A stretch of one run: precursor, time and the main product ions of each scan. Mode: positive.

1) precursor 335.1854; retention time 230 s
Dominant (50-100%): 335.184. Minor (5-20%): 229.077 239.098. Trace (0-5%): 137.061 167.069 176.043 179.069 185.070 199.164 199.765 201.087 203.115 223.089 225.083 229.125 229.162 233.127 244.093 249.087 258.107 261.134 293.122 293.166 300.221 304.175 305.203 316.144 333.168.

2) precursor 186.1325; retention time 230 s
Dominant (50-100%): 127.095 163.113 186.132. Major (20-50%): 75.025 79.021 99.967 111.040 114.980 117.983 125.099 135.092 141.122 144.054 145.119 145.957 146.022 149.094 153.124 160.990 162.009 164.121 167.069 168.096 181.948 181.971. Minor (5-20%): 143.994 161.968 163.963.

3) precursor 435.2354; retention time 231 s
Dominant (50-100%): 435.233. Major (20-50%): 433.216. Minor (5-20%): 113.059 123.042 157.087 167.069 171.113 193.087 209.081 217.081 218.938 223.089 246.140 257.133 261.124 281.177 291.190 295.158 317.164 335.184 350.152 367.206 381.266 391.173 415.139 417.258 419.284 433.254.

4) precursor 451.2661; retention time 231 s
Dominant (50-100%): 449.247 451.262. Major (20-50%): 159.116 225.112 237.110 245.141 413.220 431.234. Minor (5-20%): 95.085 96.019 126.105 139.077 143.105 147.123 171.121 227.123 238.097 243.124 245.068 285.119 335.135 363.247 388.273 396.183 402.192 430.529 432.245 435.287.

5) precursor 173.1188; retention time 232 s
Dominant (50-100%): 150.013 155.106. Major (20-50%): 95.086 132.002. Minor (5-20%): 86.033 91.057 96.093 99.077 101.056 109.107 119.083 127.113 130.963 131.084 137.093 138.816 156.108 158.981 165.992 169.066. Trace (0-5%): 155.919.

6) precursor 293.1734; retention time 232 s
Dominant (50-100%): 293.169. Major (20-50%): 181.128 253.079. Minor (5-20%): 80.951 109.063 121.096 127.113 149.131 157.102 163.108 175.149 186.033 194.074 195.132 200.117 201.166 209.119 223.095 228.066 231.175 234.151 235.126 247.078 263.161 271.104 275.113 277.184 282.136.

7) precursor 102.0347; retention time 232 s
Dominant (50-100%): 79.017 88.025 97.030. Major (20-50%): 84.960.

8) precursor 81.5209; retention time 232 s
Dominant (50-100%): 79.016. Major (20-50%): 79.138.

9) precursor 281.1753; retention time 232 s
Dominant (50-100%): 99.043 107.048 143.110 153.052 153.097 155.073 177.074 205.123 222.077 229.116 235.092 246.184 247.178 252.109 262.113 263.083 264.014 265.183. Major (20-50%): 139.112 155.098 175.101 180.927 191.110 193.099 211.074 250.097 261.124 264.150.

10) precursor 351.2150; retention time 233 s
Dominant (50-100%): 351.213. Major (20-50%): 349.155 349.194. Minor (5-20%): 109.066 109.099 117.070 123.047 127.077 151.087 155.068 166.075 179.103 181.090 217.114 219.127 225.110 225.131 226.066 251.162 257.190 264.166 284.085 289.112 298.056 298.180 308.268 328.060 331.142.

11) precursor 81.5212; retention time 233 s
Dominant (50-100%): 79.018.

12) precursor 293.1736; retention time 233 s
Dominant (50-100%): 293.171. Major (20-50%): 95.093 110.063 117.068 147.080 163.105 171.098 188.028 190.064 191.102 209.127 211.167 219.139 223.134 233.121 233.174 235.056 240.074 247.113 251.104 252.066 263.122 267.076 274.118 275.127 278.043 280.104 291.197.

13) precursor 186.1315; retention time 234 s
Dominant (50-100%): 125.006 143.959 163.117 186.129. Major (20-50%): 75.945 85.024 99.085 109.066 115.061 119.976 125.987 127.095 139.065 140.992 145.106 146.000 151.111 153.053 162.907 162.976 163.940 164.060 164.118 165.112 167.107 180.104 181.123 182.128.

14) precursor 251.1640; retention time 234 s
Dominant (50-100%): 251.163. Minor (5-20%): 82.027 83.079 99.042 155.076 169.092 171.119 176.135 179.085 193.080 205.075 213.109 221.052 229.111 233.149 234.111 235.132. Trace (0-5%): 125.102 175.108 175.149 184.097 210.009 231.091 233.107 242.120 247.805 248.178 249.009.

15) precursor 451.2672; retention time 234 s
Dominant (50-100%): 451.266. Major (20-50%): 449.249. Minor (5-20%): 99.047 125.099 141.086 164.085 175.062 185.084 189.116 209.070 231.113 232.107 233.107 241.096 248.140 251.161 261.137 276.142 293.166 312.187 367.161 393.223 412.167 414.218 416.124 417.265 434.258 435.272.

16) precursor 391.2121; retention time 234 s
Dominant (50-100%): 391.208. Minor (5-20%): 109.095 125.062 139.077 144.119 149.019 159.029 194.077 199.153 210.136 211.170 235.181 238.142 248.134 262.119 265.105 267.098 311.203 329.167 330.096 348.047 348.099 349.776 351.110 354.259 357.198 389.141 389.187.

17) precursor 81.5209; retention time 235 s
Dominant (50-100%): 79.018 79.166. Minor (5-20%): 79.115.

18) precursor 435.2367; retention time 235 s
Dominant (50-100%): 435.236. Major (20-50%): 107.090 279.158 433.221 433.260. Minor (5-20%): 99.046 126.101 133.097 135.044 151.040 168.138 201.110 210.081 213.108 234.084 243.096 249.110 251.165 270.106 299.811 320.184 334.176 347.109 384.159 413.113 414.765 416.266 417.234.

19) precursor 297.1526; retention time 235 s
Dominant (50-100%): 297.152. Major (20-50%): 195.078 223.076 237.092 238.096 279.139. Minor (5-20%): 121.068 125.133 133.094 137.061 137.098 138.088 152.064 190.079 199.077 205.061 211.141 218.077 229.114 233.156 237.053 239.236 242.120 246.119 250.138 264.160 267.014 286.135.

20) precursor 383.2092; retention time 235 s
Dominant (50-100%): 99.045 123.049 141.093 153.055 165.086 172.130 174.142 175.067 177.074 181.045 207.083 211.089 215.069 219.139 280.077 281.134 292.186 299.098 313.218 323.090 347.227 354.673 355.115 364.154 364.202 366.242 381.202 381.230.

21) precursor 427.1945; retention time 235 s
Dominant (50-100%): 425.210 427.190. Major (20-50%): 209.078 409.078 425.236. Minor (5-20%): 91.055 95.056 109.072 113.063 135.118 143.105 147.121 163.039 165.089 177.093 183.107 184.056 217.146 246.106 265.095 291.156 367.119 367.168 377.108 385.103 391.208 409.254 425.116.

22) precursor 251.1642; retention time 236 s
Dominant (50-100%): 251.161. Minor (5-20%): 115.964 125.102 150.915 151.118 153.060 157.099 168.063 169.120 171.126 205.086 205.120 207.143 207.177 229.128 232.105 233.144 234.160 235.169 235.190 238.120 249.223. Trace (0-5%): 109.103 117.995 119.083 161.093 177.050 217.149.

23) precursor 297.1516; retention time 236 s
Dominant (50-100%): 199.075 237.097 279.139 297.153. Major (20-50%): 97.030 99.079 107.083 131.045 137.061 177.050 179.090 182.053 194.074 198.154 203.080 211.076 218.994 225.083 233.110 237.129 238.102 239.168 239.247 248.093 251.110 262.132 289.179 295.163.

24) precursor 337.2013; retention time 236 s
Dominant (50-100%): 337.199. Minor (5-20%): 123.078 145.071 167.112 169.086 175.075 183.102 185.097 202.832 209.110 223.881 226.890 227.133 227.178 235.105 255.152 258.149 279.065 279.155 293.135 299.149 304.120 320.195 321.210 325.117 325.185 335.186 335.216.

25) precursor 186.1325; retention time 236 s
Dominant (50-100%): 143.958 145.104 163.115 186.132. Major (20-50%): 83.083 83.097 84.964 97.077 99.057 99.969 119.971 127.093 127.976 128.937 129.092 129.974 140.081 144.005 158.091 161.973 163.021 163.968 164.117 180.023 181.122. Minor (5-20%): 97.967 141.086 144.951.

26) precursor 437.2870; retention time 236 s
Dominant (50-100%): 435.235 435.271 437.287. Major (20-50%): 158.998 177.058 217.143 221.076 270.894 376.084 419.278. Minor (5-20%): 95.013 157.104 168.068 177.111 181.086 223.095 233.074 249.084 251.171 276.095 293.095 333.114 336.103 337.217 361.239 369.219 394.118 417.282.

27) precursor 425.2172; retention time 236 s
Dominant (50-100%): 423.235 425.217. Major (20-50%): 87.044 99.085 103.907 107.055 159.076 209.082 209.108 214.182 219.098 221.126 225.113 228.108 231.130 239.107 251.159 265.102 291.091 306.162 311.165 322.156 409.114 409.251 410.125 423.144 423.271 423.304.

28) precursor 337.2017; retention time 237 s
Dominant (50-100%): 337.200. Minor (5-20%): 167.072 216.932 291.160 295.076 307.098 335.178. Trace (0-5%): 129.066 151.109 163.113 177.064 181.082 183.099 191.138 195.101 197.139 203.113 221.114 223.136 230.048 251.159 268.156 270.119 277.167 279.155 280.127 320.198 335.212.

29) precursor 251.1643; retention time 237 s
Dominant (50-100%): 251.163. Minor (5-20%): 93.070 95.079 123.113 127.010 131.084 136.112 153.087 159.079 163.082 165.132 167.066 168.066 169.127 190.132 191.069 194.013 209.121 215.142 225.041 229.105 230.103 233.156 242.123. Trace (0-5%): 230.000 233.119.

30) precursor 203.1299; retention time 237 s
Dominant (50-100%): 203.127. Major (20-50%): 83.087 111.082 124.033 139.079 143.994 185.115. Minor (5-20%): 91.070 104.014 112.094 114.978 129.089 140.079 157.020 157.088 158.111 167.100 176.966 184.978 186.060 191.036 191.989 200.072. Trace (0-5%): 154.932 176.148 183.032 186.120.

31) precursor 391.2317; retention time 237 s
Dominant (50-100%): 171.097 175.096 217.142 227.130 231.124 245.137 287.152 373.222 389.195. Major (20-50%): 157.086 158.116 167.038 177.087 182.099 189.110 195.104 203.133 213.110 218.157 246.143 249.142 260.225 291.856 333.732 345.139 355.216 356.207 369.116.

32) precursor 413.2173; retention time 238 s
Dominant (50-100%): 413.214. Major (20-50%): 83.047 197.081 411.239. Minor (5-20%): 123.079 125.099 153.131 167.035 169.097 189.117 225.124 235.132 255.152 271.134 273.156 277.147 287.021 309.121 347.116 357.098 359.215 375.266 378.229 395.243 396.200 396.231 411.200 411.650.

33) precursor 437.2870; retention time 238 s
Dominant (50-100%): 435.242 435.273 437.285. Minor (5-20%): 97.067 109.068 119.051 155.105 167.066 181.010 182.080 189.091 209.150 227.050 227.136 233.075 237.019 265.150 297.211 306.115 307.147 327.234 356.098 365.207 387.145 400.255 419.241 419.290 425.128.

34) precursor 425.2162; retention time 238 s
Dominant (50-100%): 425.213. Minor (5-20%): 119.083 123.047 124.050 158.121 165.053 177.087 203.082 225.103 243.124 245.108 247.097 264.072 269.093 333.220 335.221 349.198 358.208 363.175 367.080 369.234 372.108 387.125 396.128 409.189 418.165 423.228 423.268.

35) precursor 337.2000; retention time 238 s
Dominant (50-100%): 337.198. Minor (5-20%): 223.134 335.181 335.236. Trace (0-5%): 95.087 109.103 159.086 167.069 172.125 175.046 177.048 211.152 213.121 219.115 219.145 225.110 257.118 258.939 265.056 274.147 289.200 290.053 295.068 318.122 320.193 321.180 335.212 335.294.

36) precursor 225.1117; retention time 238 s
Dominant (50-100%): 225.113. Major (20-50%): 166.085. Minor (5-20%): 95.058 111.085 125.097 128.053 137.143 139.112 139.145 143.958 143.992 151.040 151.074 153.043 161.971 163.156 164.116 169.086 171.095 182.096 184.011 184.995 189.165 191.146 203.090 207.102 207.136 217.114.

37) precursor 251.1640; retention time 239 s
Dominant (50-100%): 251.164. Minor (5-20%): 95.048 95.089 107.081 109.105 125.019 143.055 150.146 163.143 167.105 175.115 180.029 180.063 184.073 199.097 209.072 209.098 211.045 213.112 214.121 215.066 215.089 227.091 229.111 230.051 233.159 234.141 239.125.

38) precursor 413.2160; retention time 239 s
Dominant (50-100%): 413.216. Minor (5-20%): 99.046 108.089 133.104 135.083 139.077 155.058 178.010 189.105 225.074 251.137 251.168 261.125 269.145 281.187 283.016 289.173 295.119 295.194 297.126 307.799 309.117 319.223 366.234 370.103 388.191 391.153 411.244.

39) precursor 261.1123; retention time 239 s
Dominant (50-100%): 261.110. Minor (5-20%): 119.038 123.122 125.059 136.075 140.076 141.131 167.035 176.056 177.058 202.056 208.061 213.129. Trace (0-5%): 97.061 231.079 238.056 243.124.

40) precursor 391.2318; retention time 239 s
Dominant (50-100%): 373.224. Major (20-50%): 97.104 111.081 129.092 157.088 217.145 227.129 231.123 245.136 246.142 262.121 355.206 359.156 374.234 389.191. Minor (5-20%): 95.087 153.087 155.100 176.101 195.132 213.110 216.982 241.108 275.100 338.128 347.103 357.237 374.265.

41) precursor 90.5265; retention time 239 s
Dominant (50-100%): 88.023. Major (20-50%): 79.018 88.785 90.526. Minor (5-20%): 88.650.

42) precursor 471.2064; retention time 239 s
Dominant (50-100%): 309.150. Major (20-50%): 310.158. Minor (5-20%): 95.044 113.061 134.111 145.105 161.062 162.073 163.073 165.122 167.076 179.072 202.082 203.109 213.190 220.086 251.171 255.115 255.155 260.071 298.162 310.128 347.227 378.152 430.141 445.167 469.205 469.250.

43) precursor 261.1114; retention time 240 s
Dominant (50-100%): 261.111. Minor (5-20%): 114.096 127.109 163.077 191.083 214.153 219.110 237.065 241.127 244.103. Trace (0-5%): 99.077 152.010 165.163 193.080 194.046 206.122 216.976 218.144 219.071 224.105 237.994 239.936 245.077 256.855.

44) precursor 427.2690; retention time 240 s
Dominant (50-100%): 427.268. Major (20-50%): 425.215. Minor (5-20%): 125.100 135.076 135.113 137.096 145.102 162.070 167.066 173.119 183.142 184.108 187.156 197.074 216.004 220.080 229.050 231.058 239.090 245.189 271.098 273.071 302.145 375.259 381.194 390.221 393.225 425.250.

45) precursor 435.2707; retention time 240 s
Dominant (50-100%): 435.272. Minor (5-20%): 109.066 123.084 147.114 167.069 171.103 177.053 191.102 195.062 205.097 217.144 222.042 228.139 243.149 261.117 275.132 278.116 300.159 307.112 328.099 397.290 400.199 401.275 417.253 418.279 433.216 433.255 433.342.

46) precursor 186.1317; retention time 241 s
Dominant (50-100%): 163.114 170.056 186.130. Major (20-50%): 107.083 117.987 127.111 131.084 141.960 142.162 142.996 143.960 145.004 145.105 145.954 163.938 169.083 172.899 173.051. Minor (5-20%): 127.902 128.093 144.002 161.974.

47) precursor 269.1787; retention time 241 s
Dominant (50-100%): 110.107 123.118 125.100 139.082 143.118 151.145 158.986 159.081 159.114 165.071 165.135 176.056 197.119 209.136 210.222 211.074 211.129 212.201 223.131 227.112 231.049 245.065 251.135 252.153 257.123 260.135 262.113 267.082.

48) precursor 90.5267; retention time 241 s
Dominant (50-100%): 79.018 88.023. Major (20-50%): 87.003 89.019.

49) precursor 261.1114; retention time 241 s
Dominant (50-100%): 261.111. Major (20-50%): 145.040 154.046 173.121 175.138 200.909 207.094 217.090 230.063 244.150. Minor (5-20%): 175.071 189.020 192.080 194.013 207.132 220.080 245.143. Trace (0-5%): 222.080.

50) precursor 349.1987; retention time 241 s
Dominant (50-100%): 349.199. Major (20-50%): 267.111. Minor (5-20%): 95.083 105.068 119.042 135.083 159.096 161.098 165.086 181.120 201.014 208.104 241.195 255.177 256.071 257.123 273.173 273.702 275.161 282.126 291.118 293.176 304.172 305.033 309.163 315.190 326.134 329.149.

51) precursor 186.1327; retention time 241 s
Dominant (50-100%): 117.979 145.103 161.970 163.116. Major (20-50%): 90.042 103.061 116.949 116.977 127.094 141.100 143.964 143.995 145.954 149.092 163.963 165.112 170.061 172.036 174.081 181.139 183.075 186.130. Minor (5-20%): 164.006.

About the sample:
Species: Homo sapiens
MS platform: maXis
This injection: extract: ethanol-water (1:1); method: maXis Impact, ESI positive; material: phone surface swab; time: 4 months after first collection (Time2)
Data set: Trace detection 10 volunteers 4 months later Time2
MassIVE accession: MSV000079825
